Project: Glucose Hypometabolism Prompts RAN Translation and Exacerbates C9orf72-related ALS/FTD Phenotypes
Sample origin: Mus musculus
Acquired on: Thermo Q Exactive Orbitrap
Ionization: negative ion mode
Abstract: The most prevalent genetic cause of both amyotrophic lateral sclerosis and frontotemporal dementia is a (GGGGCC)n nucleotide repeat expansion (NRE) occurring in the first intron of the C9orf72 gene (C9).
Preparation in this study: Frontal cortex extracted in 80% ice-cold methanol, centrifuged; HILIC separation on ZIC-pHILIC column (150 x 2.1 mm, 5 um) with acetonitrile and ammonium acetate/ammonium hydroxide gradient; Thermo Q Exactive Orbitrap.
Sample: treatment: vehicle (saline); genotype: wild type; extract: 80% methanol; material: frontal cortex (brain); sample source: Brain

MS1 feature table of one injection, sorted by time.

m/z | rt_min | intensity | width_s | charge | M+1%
753.084 | 10.78 | 1.5e5 | 9 | 1 | 39
245.006 | 10.78 | 1.5e5 | 11 | - | -
136.863 | 10.78 | 1.3e5 | 21 | - | -
520.071 | 10.78 | 1.3e5 | 12 | - | -
444.033 | 10.78 | 1.1e5 | 9 | - | -
228.981 | 10.78 | 1.1e5 | 9 | - | -
360.087 | 10.78 | 9.9e4 | 7 | - | -
207.014 | 10.78 | 9.2e4 | 13 | - | -
169.834 | 10.78 | 9.1e4 | 12 | - | -
314.881 | 10.78 | 8.8e4 | 12 | - | -
208.002 | 10.78 | 8.6e4 | 12 | - | -
346.090 | 10.78 | 6.6e4 | 7 | - | -
377.096 | 10.78 | 5.2e4 | 11 | - | -
537.098 | 10.78 | 5.1e4 | 11 | - | -
414.080 | 10.78 | 5.1e4 | 7 | - | -
450.029 | 10.78 | 4.8e4 | 14 | - | -
248.054 | 10.78 | 4.4e4 | 9 | - | -
223.997 | 10.78 | 4.3e4 | 12 | - | -
164.012 | 10.78 | 3.7e4 | 9 | - | -
228.903 | 10.78 | 3.6e4 | 6 | - | -
116.972 | 10.80 | 1.5e5 | 24 | - | -
715.101 | 10.80 | 1.4e5 | 11 | - | -
152.996 | 10.80 | 9.6e4 | 24 | - | -
247.004 | 10.80 | 4.7e4 | 12 | - | -
430.139 | 10.80 | 3.7e4 | 8 | - | -
419.988 | 10.80 | 3.6e4 | 13 | - | -
876.184 | 10.82 | 3.4e5 | 9 | 1 | 29
565.098 | 10.82 | 2.6e5 | 8 | 1 | 17
86.516 | 10.82 | 1.9e5 | 12 | - | -
77.016 | 10.82 | 1.7e5 | 11 | - | -
401.101 | 10.82 | 1.5e5 | 9 | - | -
78.958 | 10.82 | 1.3e5 | 9 | - | -
77.015 | 10.82 | 8.0e4 | 11 | - | -
78.957 | 10.82 | 7.0e4 | 13 | - | -
372.051 | 10.82 | 6.0e4 | 8 | - | -
399.041 | 10.82 | 4.9e4 | 13 | - | -
402.060 | 10.82 | 3.6e4 | 7 | - | -
77.128 | 10.82 | 2.3e4 | 7 | - | -
94.990 | 10.84 | 3.5e5 | 14 | - | -
406.010 | 10.84 | 1.4e5 | 13 | - | -
78.959 | 10.84 | 1.2e5 | 12 | - | -
228.064 | 10.84 | 9.3e4 | 14 | - | -
125.001 | 10.84 | 7.3e4 | 18 | - | -
748.164 | 10.84 | 7.2e4 | 8 | - | -
587.080 | 10.84 | 6.8e4 | 12 | - | -
172.025 | 10.84 | 6.3e4 | 17 | - | -
118.969 | 10.84 | 5.8e4 | 20 | - | -
89.003 | 10.84 | 4.3e4 | 17 | - | -
323.091 | 10.84 | 4.3e4 | 11 | - | -
296.012 | 10.84 | 3.7e4 | 8 | - | -
542.114 | 10.86 | 1.3e5 | 8 | - | -
96.987 | 10.86 | 1.2e5 | 12 | - | -
122.985 | 10.86 | 1.2e5 | 11 | - | -
108.902 | 10.86 | 5.3e4 | 12 | - | -
425.146 | 10.86 | 5.1e4 | 8 | - | -
183.006 | 10.86 | 5.0e4 | 12 | - | -
596.118 | 10.86 | 4.8e4 | 8 | - | -
158.046 | 10.86 | 4.7e4 | 37 | - | -
403.098 | 10.86 | 4.4e4 | 6 | - | -
87.020 | 10.86 | 3.9e4 | 27 | - | -
712.187 | 10.88 | 6.5e4 | 7 | - | -
149.024 | 10.88 | 3.7e4 | 20 | - | -
220.040 | 10.88 | 3.6e4 | 8 | - | -
381.031 | 10.90 | 2.8e5 | 19 | - | -
134.865 | 10.90 | 2.6e5 | 20 | - | -
401.057 | 10.90 | 2.5e5 | 15 | - | -
379.015 | 10.90 | 1.0e5 | 12 | - | -
428.058 | 10.90 | 8.3e4 | 12 | - | -
387.077 | 10.90 | 5.7e4 | 7 | - | -
171.077 | 10.90 | 4.3e4 | 13 | - | -
321.046 | 10.90 | 3.8e4 | 12 | - | -
656.142 | 10.90 | 3.3e4 | 6 | - | -
133.052 | 10.90 | 2.8e4 | 18 | - | -
249.055 | 10.92 | 1.9e5 | 12 | - | -
334.126 | 10.92 | 1.4e5 | 13 | - | -
154.027 | 10.92 | 1.3e5 | 13 | - | -
299.024 | 10.92 | 8.3e4 | 12 | - | -
384.060 | 10.92 | 5.7e4 | 24 | - | -
154.087 | 10.92 | 5.5e4 | 20 | - | -
384.050 | 10.92 | 5.2e4 | 9 | - | -
264.054 | 10.92 | 4.2e4 | 8 | - | -
377.001 | 10.92 | 3.8e4 | 9 | - | -
257.175 | 10.92 | 3.6e4 | 52 | - | -
81.289 | 10.92 | 3.4e4 | 5 | - | -
116.983 | 10.92 | 2.8e4 | 18 | - | -
230.067 | 10.94 | 2.7e5 | 11 | 1 | 10
836.205 | 10.94 | 9.1e4 | 8 | 1 | 40
245.077 | 10.94 | 8.6e4 | 8 | - | -
72.574 | 10.94 | 6.8e4 | 11 | - | -
217.083 | 10.94 | 6.2e4 | 7 | - | -
226.904 | 10.94 | 4.5e4 | 9 | - | -
150.002 | 10.94 | 3.5e4 | 11 | - | -
72.573 | 10.94 | 3.3e4 | 8 | - | -
496.088 | 10.96 | 2.4e5 | 12 | - | -
230.114 | 10.96 | 9.6e4 | 13 | - | -
675.121 | 10.96 | 7.6e4 | 13 | - | -
286.060 | 10.96 | 5.6e4 | 19 | - | -
304.060 | 10.96 | 5.3e4 | 9 | - | -
171.102 | 10.96 | 5.1e4 | 19 | - | -
270.928 | 10.96 | 4.7e4 | 7 | - | -
525.119 | 10.96 | 3.7e4 | 5 | - | -
99.020 | 10.96 | 3.3e4 | 8 | - | -
203.056 | 10.96 | 2.8e4 | 17 | - | -
306.062 | 10.98 | 3.6e5 | 11 | - | -
489.142 | 10.98 | 3.6e5 | 11 | 1 | 20
76.521 | 10.98 | 2.2e5 | 6 | - | -
431.091 | 10.98 | 2.1e5 | 17 | 1 | 16
122.025 | 10.98 | 1.9e5 | 38 | - | -
168.836 | 10.98 | 1.5e5 | 12 | - | -
796.226 | 10.98 | 1.3e5 | 11 | 1 | 41
143.071 | 10.98 | 5.7e4 | 19 | - | -
108.045 | 10.98 | 4.4e4 | 25 | - | -
86.025 | 10.98 | 3.7e4 | 15 | - | -
171.139 | 10.98 | 3.5e4 | 9 | - | -
274.947 | 10.98 | 3.4e4 | 5 | - | -
498.103 | 11.00 | 2.9e5 | 12 | 1 | 20
170.833 | 11.00 | 2.7e5 | 9 | - | -
172.830 | 11.00 | 1.3e5 | 9 | - | -
151.061 | 11.00 | 7.6e4 | 51 | - | -
174.829 | 11.00 | 7.3e4 | 7 | - | -
254.078 | 11.00 | 5.9e4 | 11 | - | -
342.052 | 11.00 | 5.6e4 | 9 | - | -
364.035 | 11.00 | 5.1e4 | 8 | - | -
268.086 | 11.00 | 4.1e4 | 7 | - | -
150.056 | 11.00 | 3.7e4 | 18 | - | -
166.051 | 11.00 | 3.7e4 | 18 | - | -
347.025 | 11.00 | 3.5e4 | 12 | - | -
294.028 | 11.00 | 3.5e4 | 8 | - | -
80.917 | 11.02 | 1.3e5 | 11 | - | -
271.959 | 11.02 | 1.1e5 | 13 | - | -
920.244 | 11.02 | 8.6e4 | 7 | - | -
162.019 | 11.02 | 7.4e4 | 21 | - | -
516.113 | 11.02 | 6.8e4 | 12 | - | -
344.032 | 11.02 | 6.2e4 | 10 | - | -
960.223 | 11.02 | 5.6e4 | 8 | 1 | 28
254.882 | 11.02 | 4.9e4 | 10 | - | -
268.930 | 11.02 | 3.8e4 | 12 | - | -
256.991 | 11.02 | 3.4e4 | 13 | - | -
662.101 | 11.02 | 3.4e4 | 9 | - | -
389.996 | 11.02 | 2.9e4 | 8 | - | -
306.814 | 11.02 | 2.9e4 | 9 | - | -
123.902 | 11.04 | 2.9e5 | 13 | - | -
114.936 | 11.04 | 1.4e5 | 35 | - | -
269.961 | 11.04 | 1.2e5 | 14 | - | -
367.989 | 11.04 | 7.2e4 | 9 | - | -
151.040 | 11.04 | 7.1e4 | 22 | - | -
252.884 | 11.04 | 6.9e4 | 10 | - | -
143.046 | 11.04 | 5.4e4 | 15 | - | -
94.030 | 11.04 | 5.0e4 | 18 | - | -
369.986 | 11.04 | 4.6e4 | 7 | - | -
175.061 | 11.04 | 4.6e4 | 15 | - | -
333.049 | 11.04 | 4.3e4 | 10 | - | -
177.034 | 11.04 | 3.8e4 | 6 | - | -
168.066 | 11.04 | 3.0e4 | 12 | - | -
205.071 | 11.04 | 3.0e4 | 8 | - | -
521.131 | 11.04 | 2.8e4 | 11 | - | -
172.958 | 11.06 | 1.9e5 | 14 | - | -
288.066 | 11.06 | 1.4e5 | 12 | - | -
142.917 | 11.06 | 8.1e4 | 8 | - | -
232.979 | 11.06 | 6.5e4 | 17 | - | -
127.897 | 11.06 | 4.6e4 | 11 | - | -
174.992 | 11.06 | 3.7e4 | 7 | - | -
305.345 | 11.06 | 3.4e4 | 9 | - | -
152.071 | 11.06 | 3.1e4 | 9 | - | -
635.142 | 11.08 | 3.0e5 | 12 | 1 | 26
252.935 | 11.08 | 2.3e5 | 15 | - | -
254.933 | 11.08 | 1.9e5 | 17 | - | -
305.939 | 11.08 | 1.5e5 | 7 | - | -
78.919 | 11.08 | 1.4e5 | 14 | - | -
143.108 | 11.08 | 1.1e5 | 20 | - | -
159.066 | 11.08 | 6.8e4 | 24 | - | -
140.919 | 11.08 | 6.7e4 | 11 | - | -
89.027 | 11.08 | 5.8e4 | 8 | - | -
83.025 | 11.08 | 4.2e4 | 11 | - | -
404.053 | 11.08 | 4.1e4 | 12 | - | -
205.035 | 11.08 | 3.3e4 | 8 | - | -
109.029 | 11.08 | 2.8e4 | 6 | - | -
99.006 | 11.10 | 1.8e5 | 14 | - | -
481.100 | 11.10 | 1.7e5 | 11 | - | -
221.025 | 11.10 | 1.3e5 | 20 | - | -
201.025 | 11.10 | 5.7e4 | 12 | - | -
382.135 | 11.10 | 4.4e4 | 5 | - | -
179.045 | 11.10 | 4.2e4 | 4 | - | -
117.075 | 11.10 | 3.9e4 | 11 | - | -
166.054 | 11.10 | 3.8e4 | 8 | - | -
211.001 | 11.12 | 2.1e5 | 15 | - | -
371.082 | 11.12 | 8.7e4 | 11 | - | -
125.899 | 11.12 | 6.9e4 | 11 | - | -
212.998 | 11.12 | 6.6e4 | 7 | - | -
190.007 | 11.12 | 5.2e4 | 7 | - | -
153.055 | 11.12 | 3.5e4 | 4 | - | -
299.038 | 11.14 | 2.1e5 | 13 | - | -
356.975 | 11.14 | 2.1e5 | 7 | - | -
280.103 | 11.14 | 9.0e4 | 11 | - | -
497.092 | 11.14 | 7.1e4 | 5 | - | -
127.003 | 11.14 | 6.9e4 | 14 | - | -
490.094 | 11.14 | 6.8e4 | 6 | - | -
234.033 | 11.14 | 5.6e4 | 11 | - | -
123.902 | 11.16 | 3.2e5 | 40 | - | -
379.068 | 11.16 | 2.1e5 | 6 | - | -
329.112 | 11.16 | 2.0e5 | 8 | - | -
74.025 | 11.16 | 2.0e5 | 14 | - | -
493.109 | 11.16 | 1.3e5 | 7 | - | -
374.053 | 11.16 | 1.0e5 | 8 | - | -
188.056 | 11.16 | 1.0e5 | 6 | - | -
331.055 | 11.16 | 1.0e5 | 9 | - | -
343.091 | 11.16 | 6.9e4 | 6 | - | -
125.024 | 11.16 | 6.6e4 | 44 | - | -
173.045 | 11.16 | 6.1e4 | 13 | - | -
278.998 | 11.18 | 3.9e5 | 19 | - | -
320.062 | 11.18 | 3.5e5 | 9 | - | -
475.111 | 11.18 | 1.6e5 | 8 | - | -
244.022 | 11.18 | 5.8e4 | 7 | - | -
337.062 | 11.18 | 3.8e4 | 9 | - | -
234.991 | 11.19 | 2.8e5 | 15 | - | -
330.063 | 11.19 | 2.5e5 | 9 | - | -
300.039 | 11.19 | 1.3e5 | 9 | - | -
278.002 | 11.19 | 1.1e5 | 14 | - | -
136.040 | 11.19 | 1.0e5 | 8 | - | -
331.046 | 11.19 | 4.8e4 | 14 | - | -
175.039 | 11.21 | 3.6e5 | 12 | - | -
145.804 | 11.21 | 2.3e5 | 7 | - | -
293.099 | 11.23 | 3.8e5 | 7 | 1 | 10
111.020 | 11.23 | 3.0e5 | 7 | - | -
174.708 | 11.23 | 1.8e5 | 9 | - | -
321.087 | 11.23 | 1.4e5 | 21 | - | -
127.003 | 11.23 | 1.4e5 | 13 | - | -
317.057 | 11.23 | 1.1e5 | 8 | - | -
354.064 | 11.23 | 1.0e5 | 9 | - | -
357.133 | 11.23 | 6.2e4 | 11 | - | -
102.019 | 11.25 | 3.2e5 | 41 | - | -
522.087 | 11.25 | 2.3e5 | 16 | - | -
73.029 | 11.25 | 1.6e5 | 94 | - | -
129.032 | 11.25 | 1.1e5 | 13 | - | -
337.089 | 11.25 | 1.0e5 | 14 | - | -
201.021 | 11.27 | 2.1e5 | 14 | - | -
330.979 | 11.27 | 9.9e4 | 16 | - | -
156.912 | 11.27 | 7.6e4 | 15 | - | -
86.000 | 11.27 | 4.2e4 | 9 | - | -
87.766 | 11.27 | 3.7e4 | 12 | - | -
113.024 | 11.29 | 3.2e5 | 22 | - | -
374.041 | 11.29 | 3.1e5 | 18 | - | -
634.152 | 11.29 | 3.0e5 | 7 | - | -
663.131 | 11.29 | 2.2e5 | 6 | - | -
504.090 | 11.29 | 2.0e5 | 13 | - | -
389.013 | 11.29 | 9.3e4 | 5 | - | -
378.103 | 11.29 | 9.1e4 | 4 | - | -
839.163 | 11.29 | 8.8e4 | 5 | - | -
127.998 | 11.29 | 7.9e4 | 15 | - | -
125.046 | 11.29 | 3.4e4 | 7 | - | -
89.763 | 11.29 | 3.0e4 | 6 | - | -
376.041 | 11.31 | 1.4e5 | 11 | - | -
257.028 | 11.31 | 1.4e5 | 14 | - | -
125.900 | 11.31 | 1.3e5 | 5 | - | -
100.040 | 11.31 | 1.1e5 | 5 | - | -
254.015 | 11.31 | 1.0e5 | 9 | - | -
349.041 | 11.31 | 8.6e4 | 20 | - | -
128.074 | 11.31 | 6.6e4 | 6 | - | -
487.099 | 11.33 | 2.7e5 | 9 | - | -
161.064 | 11.33 | 1.7e5 | 9 | - | -
436.023 | 11.33 | 1.5e5 | 16 | - | -
265.020 | 11.33 | 9.8e4 | 9 | - | -
102.028 | 11.33 | 8.9e4 | 19 | - | -
116.934 | 11.33 | 7.6e4 | 9 | - | -
362.050 | 11.33 | 6.1e4 | 12 | - | -
428.025 | 11.33 | 3.7e4 | 7 | - | -
175.088 | 11.35 | 3.4e5 | 9 | - | -
98.025 | 11.35 | 2.6e5 | 109 | - | -
238.020 | 11.35 | 1.3e5 | 19 | - | -
392.051 | 11.35 | 9.8e4 | 9 | - | -
175.966 | 11.35 | 6.2e4 | 6 | - | -
158.046 | 11.35 | 6.0e4 | 15 | - | -
141.030 | 11.35 | 6.0e4 | 18 | - | -
330.044 | 11.37 | 3.1e5 | 7 | - | -
393.047 | 11.37 | 2.4e5 | 14 | - | -
142.020 | 11.37 | 8.9e4 | 34 | - | -
131.046 | 11.37 | 7.7e4 | 8 | - | -
234.033 | 11.37 | 6.0e4 | 8 | - | -
99.045 | 11.37 | 5.7e4 | 6 | - | -
272.054 | 11.37 | 5.5e4 | 14 | - | -
301.065 | 11.39 | 2.9e5 | 8 | - | -
142.051 | 11.39 | 2.6e5 | 31 | - | -
620.137 | 11.39 | 1.4e5 | 7 | - | -
356.975 | 11.39 | 1.2e5 | 7 | - | -
87.020 | 11.39 | 3.2e4 | 15 | - | -
391.032 | 11.41 | 2.0e5 | 13 | - | -
557.080 | 11.41 | 1.1e5 | 7 | - | -
267.072 | 11.41 | 9.2e4 | 11 | - | -
442.055 | 11.41 | 7.6e4 | 5 | - | -
173.045 | 11.41 | 7.4e4 | 25 | - | -
135.045 | 11.41 | 7.3e4 | 7 | - | -
72.009 | 11.41 | 6.0e4 | 13 | - | -
343.117 | 11.41 | 5.7e4 | 8 | - | -
127.897 | 11.41 | 5.5e4 | 9 | - | -
214.033 | 11.43 | 3.5e5 | 11 | - | -
324.057 | 11.43 | 2.9e5 | 17 | - | -
295.003 | 11.43 | 2.8e5 | 8 | - | -
372.980 | 11.43 | 1.7e5 | 11 | - | -
316.048 | 11.43 | 1.4e5 | 6 | - | -
428.040 | 11.43 | 1.1e5 | 6 | - | -
429.058 | 11.43 | 1.1e5 | 8 | - | -
125.900 | 11.43 | 1.0e5 | 11 | - | -
146.000 | 11.43 | 9.7e4 | 8 | - | -
157.050 | 11.43 | 9.0e4 | 7 | - | -
303.023 | 11.43 | 7.8e4 | 8 | - | -
294.006 | 11.43 | 7.6e4 | 7 | - | -
127.997 | 11.43 | 4.4e4 | 24 | - | -
112.015 | 11.43 | 2.7e4 | 12 | - | -
302.099 | 11.45 | 3.1e5 | 13 | - | -
310.963 | 11.45 | 1.7e5 | 11 | - | -
265.067 | 11.45 | 1.5e5 | 6 | - | -
132.239 | 11.45 | 1.1e5 | 5 | - | -
139.003 | 11.45 | 1.0e5 | 38 | - | -
283.029 | 11.45 | 8.4e4 | 11 | - | -
144.030 | 11.45 | 8.2e4 | 48 | - | -
220.028 | 11.45 | 8.2e4 | 6 | - | -
143.071 | 11.45 | 7.6e4 | 11 | - | -
174.993 | 11.45 | 6.3e4 | 9 | - | -
280.020 | 11.45 | 6.2e4 | 5 | - | -
248.022 | 11.45 | 3.2e4 | 8 | - | -
266.004 | 11.47 | 3.8e5 | 7 | - | -
346.984 | 11.47 | 3.2e5 | 11 | - | -
362.077 | 11.47 | 3.0e5 | 13 | - | -
231.135 | 11.47 | 2.5e5 | 12 | - | -
125.024 | 11.47 | 1.7e5 | 15 | - | -
131.823 | 11.47 | 1.3e5 | 11 | - | -
440.050 | 11.47 | 9.9e4 | 6 | - | -
175.051 | 11.47 | 9.9e4 | 12 | - | -
210.033 | 11.47 | 9.3e4 | 23 | - | -
226.065 | 11.47 | 8.6e4 | 6 | - | -
442.971 | 11.47 | 8.1e4 | 9 | - | -
306.047 | 11.47 | 7.8e4 | 9 | - | -
380.989 | 11.47 | 6.8e4 | 9 | - | -
230.007 | 11.47 | 6.7e4 | 11 | - | -
127.040 | 11.47 | 6.2e4 | 55 | - | -
138.982 | 11.47 | 3.6e4 | 11 | - | -
551.123 | 11.47 | 3.6e4 | 9 | - | -
418.069 | 11.49 | 4.0e5 | 11 | 1 | 9
174.965 | 11.49 | 3.9e5 | 11 | - | -
266.939 | 11.49 | 3.5e5 | 9 | - | -
71.014 | 11.49 | 2.6e5 | 21 | - | -
386.097 | 11.49 | 2.1e5 | 7 | - | -
122.025 | 11.49 | 1.8e5 | 12 | - | -
394.098 | 11.49 | 1.7e5 | 12 | - | -
299.034 | 11.49 | 1.7e5 | 8 | - | -
154.012 | 11.49 | 1.5e5 | 11 | - | -
314.994 | 11.49 | 1.4e5 | 5 | - | -
344.968 | 11.49 | 1.1e5 | 7 | - | -
342.911 | 11.49 | 1.1e5 | 8 | - | -
229.082 | 11.49 | 9.7e4 | 9 | - | -
399.009 | 11.49 | 8.4e4 | 5 | - | -
190.959 | 11.49 | 7.1e4 | 6 | - | -
119.025 | 11.49 | 4.1e4 | 24 | - | -
190.951 | 11.51 | 3.3e5 | 7 | - | -
251.052 | 11.51 | 2.2e5 | 19 | - | -
132.020 | 11.51 | 1.6e5 | 13 | - | -
221.024 | 11.51 | 1.2e5 | 55 | - | -
189.962 | 11.51 | 9.4e4 | 6 | - | -
300.996 | 11.51 | 9.2e4 | 7 | - | -
285.979 | 11.51 | 8.3e4 | 7 | - | -
321.022 | 11.51 | 8.1e4 | 5 | - | -
304.061 | 11.51 | 7.8e4 | 15 | - | -
333.004 | 11.51 | 7.7e4 | 6 | - | -
390.070 | 11.51 | 7.0e4 | 11 | - | -
139.015 | 11.51 | 6.9e4 | 33 | - | -
275.088 | 11.51 | 4.0e4 | 9 | - | -
321.999 | 11.51 | 3.7e4 | 8 | - | -
115.023 | 11.51 | 3.6e4 | 9 | - | -
286.060 | 11.51 | 3.4e4 | 8 | - | -
580.121 | 11.53 | 2.5e5 | 8 | 1 | 15
247.049 | 11.53 | 1.7e5 | 17 | - | -
366.108 | 11.53 | 1.4e5 | 8 | - | -
369.026 | 11.53 | 1.3e5 | 6 | - | -
132.239 | 11.53 | 1.0e5 | 5 | - | -
230.022 | 11.53 | 9.4e4 | 9 | - | -
394.067 | 11.53 | 8.6e4 | 7 | - | -
330.059 | 11.53 | 8.4e4 | 7 | - | -
222.062 | 11.53 | 7.2e4 | 13 | - | -
264.934 | 11.53 | 6.6e4 | 7 | - | -
159.066 | 11.53 | 6.4e4 | 13 | - | -
190.007 | 11.53 | 5.9e4 | 13 | - | -
377.011 | 11.53 | 5.9e4 | 8 | - | -
397.079 | 11.55 | 3.8e5 | 13 | 1 | 16
379.068 | 11.55 | 3.5e5 | 14 | 1 | 18
395.063 | 11.55 | 3.2e5 | 9 | - | -
190.014 | 11.55 | 3.1e5 | 22 | - | -
239.176 | 11.55 | 2.5e5 | 13 | - | -
165.040 | 11.55 | 2.4e5 | 19 | - | -
239.093 | 11.55 | 2.2e5 | 11 | - | -
148.033 | 11.55 | 2.1e5 | 21 | - | -
259.057 | 11.55 | 1.9e5 | 8 | - | -
295.031 | 11.55 | 1.9e5 | 8 | - | -
161.009 | 11.55 | 1.6e5 | 18 | - | -
203.067 | 11.55 | 1.4e5 | 9 | - | -
179.119 | 11.55 | 1.4e5 | 11 | - | -
547.083 | 11.55 | 1.4e5 | 6 | - | -
179.067 | 11.55 | 1.3e5 | 7 | - | -
385.030 | 11.55 | 1.2e5 | 5 | - | -
239.057 | 11.55 | 9.3e4 | 11 | - | -
193.023 | 11.55 | 7.1e4 | 23 | - | -
